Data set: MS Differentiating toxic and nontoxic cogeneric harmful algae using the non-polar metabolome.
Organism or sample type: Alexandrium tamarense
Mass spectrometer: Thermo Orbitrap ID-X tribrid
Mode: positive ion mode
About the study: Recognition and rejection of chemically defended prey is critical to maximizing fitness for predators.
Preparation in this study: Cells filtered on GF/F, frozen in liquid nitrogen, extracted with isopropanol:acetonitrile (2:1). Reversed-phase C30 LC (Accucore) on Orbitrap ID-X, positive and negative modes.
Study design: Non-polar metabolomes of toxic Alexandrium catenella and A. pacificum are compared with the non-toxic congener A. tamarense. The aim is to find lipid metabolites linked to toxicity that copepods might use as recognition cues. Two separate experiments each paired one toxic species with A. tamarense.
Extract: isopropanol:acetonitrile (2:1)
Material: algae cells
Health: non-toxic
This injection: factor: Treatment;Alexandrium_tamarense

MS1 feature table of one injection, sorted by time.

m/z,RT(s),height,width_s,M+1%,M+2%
284.047,44,7.3e5,3,-,-
261.031,44,4.0e5,3,-,-
766.480,44,3.5e5,4,-,-
170.066,44,2.9e6,3,8,18
223.989,44,1.4e6,3,26,30
242.000,44,1.2e6,3,25,30
265.016,44,6.6e5,3,23,-
252.144,44,5.8e5,4,-,-
152.036,44,4.8e5,3,-,-
179.074,44,4.7e5,6,-,-
171.067,44,4.5e5,3,-,-
250.950,44,4.5e5,3,-,-
157.058,44,3.4e5,3,-,-
488.978,44,3.3e5,4,-,-
812.503,44,3.1e5,4,-,-
180.102,45,1.8e6,3,13,-
174.149,45,1.5e6,4,9,-
636.398,45,1.3e6,4,67,-
202.180,45,1.3e6,4,14,-
227.139,45,1.3e6,4,14,-
614.385,45,1.2e6,4,55,-
254.987,45,9.1e5,3,28,50
194.118,45,9.1e5,4,-,-
245.113,45,8.4e5,4,-,-
274.018,45,8.1e5,3,-,-
570.359,45,7.9e5,4,46,-
160.133,45,7.4e5,3,-,-
231.971,45,7.0e5,2,25,37
190.056,45,6.6e5,3,-,-
724.451,45,6.3e5,3,90,-
768.477,45,5.4e5,4,71,-
152.071,45,5.2e5,4,-,-
160.037,45,5.2e5,2,-,-
166.086,45,4.8e5,4,-,-
193.089,45,4.4e5,3,-,-
518.329,45,4.1e5,3,-,-
503.654,45,3.6e5,3,87,-
276.015,45,3.6e5,3,-,-
167.093,45,3.6e5,4,-,-
267.145,45,3.5e5,4,-,-
